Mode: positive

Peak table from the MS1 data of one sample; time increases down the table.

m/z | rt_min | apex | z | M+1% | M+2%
416.241 | 2.41 | 4.9e3 | - | - | -
405.235 | 2.41 | 4.6e3 | - | - | -
329.694 | 2.42 | 2.6e4 | 2 | 39 | -
437.569 | 2.42 | 2.2e4 | 3 | 61 | -
348.664 | 2.42 | 5.8e3 | - | - | -
658.371 | 2.42 | 5.1e3 | - | - | -
616.272 | 2.42 | 4.1e3 | 1 | 47 | -
655.849 | 2.42 | 1.7e4 | 2 | 64 | -
332.175 | 2.42 | 1.1e4 | - | - | -
596.320 | 2.42 | 1.0e4 | 2 | 63 | -
450.219 | 2.42 | 8.1e3 | 3 | 72 | -
455.206 | 2.42 | 7.9e3 | 3 | 75 | -
663.840 | 2.42 | 7.6e3 | - | - | -
332.695 | 2.42 | 7.2e3 | 2 | 45 | -
390.185 | 2.42 | 7.1e3 | - | - | -
332.423 | 2.42 | 5.6e3 | - | - | -
457.223 | 2.42 | 5.6e3 | - | - | -
499.698 | 2.42 | 5.0e3 | - | - | -
389.543 | 2.42 | 4.2e3 | - | - | -
718.306 | 2.43 | 2.4e4 | 1 | 32 | 14
378.629 | 2.43 | 1.7e4 | 2 | 33 | -
293.700 | 2.43 | 1.6e4 | - | - | -
362.192 | 2.43 | 1.3e4 | - | - | -
586.389 | 2.43 | 7.1e3 | 1 | 32 | -
530.291 | 2.43 | 6.9e3 | 3 | 79 | -
339.162 | 2.43 | 6.6e3 | - | - | -
469.242 | 2.43 | 5.0e3 | - | - | -
476.719 | 2.43 | 4.4e3 | 2 | 77 | -
416.287 | 2.43 | 1.1e4 | - | - | -
549.754 | 2.43 | 9.2e3 | 2 | 68 | -
366.839 | 2.43 | 7.2e3 | - | - | -
507.267 | 2.43 | 4.6e3 | - | - | -
326.174 | 2.43 | 4.6e3 | - | - | -
344.203 | 2.43 | 4.6e3 | - | - | -
218.977 | 2.43 | 4.2e3 | - | - | -
283.175 | 2.44 | 1.9e4 | - | - | -
533.866 | 2.44 | 8.3e3 | - | - | -
666.826 | 2.44 | 6.6e3 | 2 | 78 | -
534.064 | 2.44 | 6.1e3 | - | - | -
533.666 | 2.44 | 5.6e3 | - | - | -
362.550 | 2.44 | 5.5e3 | 3 | 71 | -
273.951 | 2.44 | 5.1e3 | - | - | -
257.975 | 2.44 | 4.4e3 | - | - | -
398.214 | 2.44 | 4.3e3 | - | - | -
475.915 | 2.44 | 4.2e3 | 3 | 113 | -
534.273 | 2.44 | 4.0e3 | - | - | -
447.683 | 2.44 | 1.1e4 | 2 | 42 | -
463.755 | 2.44 | 8.0e3 | - | - | -
466.774 | 2.44 | 7.8e3 | 2 | 50 | -
667.081 | 2.44 | 7.6e3 | 2 | 45 | -
373.218 | 2.44 | 7.4e3 | - | - | -
527.784 | 2.44 | 6.0e3 | - | - | -
412.556 | 2.44 | 4.5e3 | - | - | -
372.460 | 2.45 | 2.3e4 | - | - | -
372.711 | 2.45 | 1.8e4 | - | - | -
496.275 | 2.45 | 1.8e4 | 3 | 86 | -
295.181 | 2.45 | 1.1e4 | - | - | -
429.236 | 2.45 | 8.7e3 | - | - | -
155.154 | 2.45 | 6.6e3 | - | - | -
257.979 | 2.45 | 4.5e3 | - | - | -
605.326 | 2.45 | 2.3e4 | 2 | 67 | -
422.754 | 2.45 | 1.0e4 | - | - | -
316.210 | 2.45 | 9.8e3 | - | - | -
517.303 | 2.45 | 9.6e3 | - | - | -
416.535 | 2.45 | 9.2e3 | 3 | 67 | -
412.166 | 2.45 | 5.2e3 | - | - | -
427.861 | 2.46 | 9.7e3 | 3 | 72 | -
328.702 | 2.46 | 6.4e3 | 2 | 41 | -
451.236 | 2.46 | 5.9e3 | - | - | -
423.250 | 2.46 | 5.2e3 | - | - | -
624.306 | 2.46 | 4.6e3 | - | - | -
236.999 | 2.46 | 4.0e3 | - | - | -
571.790 | 2.46 | 4.0e3 | - | - | -
622.313 | 2.46 | 1.9e4 | 2 | 63 | -
456.000 | 2.46 | 8.8e3 | - | - | -
455.747 | 2.46 | 8.4e3 | 2 | 61 | -
244.657 | 2.46 | 8.0e3 | 2 | 28 | -
375.222 | 2.46 | 5.6e3 | 1 | 35 | -
607.328 | 2.46 | 4.2e3 | 3 | 87 | -
626.656 | 2.47 | 8.8e3 | 3 | 104 | -
399.234 | 2.47 | 5.2e3 | - | - | -
398.984 | 2.47 | 4.8e3 | - | - | -
506.515 | 2.47 | 4.3e3 | - | - | -
461.249 | 2.48 | 1.1e4 | 3 | 65 | -
687.326 | 2.48 | 7.3e3 | 2 | 63 | -
491.755 | 2.48 | 7.1e3 | 2 | 57 | -
471.207 | 2.48 | 6.5e3 | 3 | 56 | -
437.733 | 2.48 | 6.0e3 | - | - | -
469.775 | 2.48 | 5.8e3 | 2 | 80 | -
506.263 | 2.48 | 5.5e3 | - | - | -
218.151 | 2.48 | 4.8e3 | - | - | -
415.260 | 2.48 | 1.8e4 | 2 | 37 | -
458.889 | 2.48 | 1.2e4 | - | - | -
430.889 | 2.48 | 1.0e4 | - | - | -
431.217 | 2.48 | 7.9e3 | - | - | -
301.120 | 2.48 | 6.8e3 | - | - | -
691.365 | 2.48 | 4.5e3 | 2 | 94 | -
500.314 | 2.49 | 2.5e4 | 2 | 51 | -
424.897 | 2.49 | 1.3e4 | 3 | 68 | -
244.155 | 2.49 | 7.7e3 | - | - | -
